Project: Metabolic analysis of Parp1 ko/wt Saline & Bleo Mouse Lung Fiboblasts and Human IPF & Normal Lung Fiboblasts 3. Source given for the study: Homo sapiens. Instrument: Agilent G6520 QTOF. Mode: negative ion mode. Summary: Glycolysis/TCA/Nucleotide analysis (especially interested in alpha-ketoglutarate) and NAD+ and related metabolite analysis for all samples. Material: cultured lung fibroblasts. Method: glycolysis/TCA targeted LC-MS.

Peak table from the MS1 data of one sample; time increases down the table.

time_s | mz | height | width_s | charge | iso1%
1374 | 214.913 | 5.0e2 | 21 | - | -
1375 | 115.075 | 8.7e2 | 109 | - | -
1376 | 331.918 | 6.5e2 | 21 | - | -
1376 | 253.018 | 5.4e2 | 8 | - | -
1377 | 284.267 | 8.5e2 | 56 | - | -
1378 | 241.219 | 6.5e2 | 15 | - | -
1379 | 259.917 | 5.3e2 | 21 | - | -
1380 | 856.981 | 6.8e2 | 58 | - | -
1380 | 176.893 | 5.8e2 | 23 | - | -
1380 | 1010.028 | 5.1e2 | 14 | - | -
1381 | 503.272 | 5.0e2 | 29 | - | -
1382 | 219.843 | 7.1e2 | 39 | - | -
1382 | 112.984 | 6.0e2 | 9 | - | -
1382 | 177.040 | 5.1e2 | 6 | - | -
1382 | 329.921 | 4.9e2 | 21 | - | -
1383 | 171.101 | 8.0e2 | 10 | - | -
1383 | 313.907 | 5.9e2 | 36 | - | -
1384 | 255.823 | 8.5e2 | 28 | - | -
1384 | 116.971 | 6.9e2 | 21 | - | -
1385 | 259.018 | 5.8e2 | 13 | - | -
1385 | 171.134 | 5.7e2 | 6 | - | -
1385 | 882.022 | 5.4e2 | 119 | - | -
1385 | 195.809 | 4.9e2 | 37 | - | -
1386 | 257.818 | 6.7e2 | 10 | - | -
1386 | 276.930 | 6.0e2 | 6 | - | -
1386 | 270.934 | 5.3e2 | 8 | - | -
1387 | 1063.025 | 6.1e2 | 25 | - | -
1388 | 294.991 | 6.1e2 | 32 | - | -
1388 | 171.099 | 6.0e2 | 22 | - | -
1388 | 116.976 | 5.4e2 | 6 | - | -
1388 | 130.086 | 5.0e2 | 15 | - | -
1389 | 263.051 | 9.0e2 | 9 | - | -
1390 | 257.816 | 5.9e2 | 5 | - | -
1391 | 211.931 | 5.5e2 | 31 | - | -
1391 | 195.034 | 5.4e2 | 21 | - | -
1392 | 263.055 | 6.7e2 | 4 | - | -
1392 | 160.840 | 5.7e2 | 21 | - | -
1392 | 209.066 | 5.6e2 | 19 | - | -
1392 | 489.287 | 5.2e2 | 10 | - | -
1393 | 135.894 | 7.7e2 | 19 | - | -
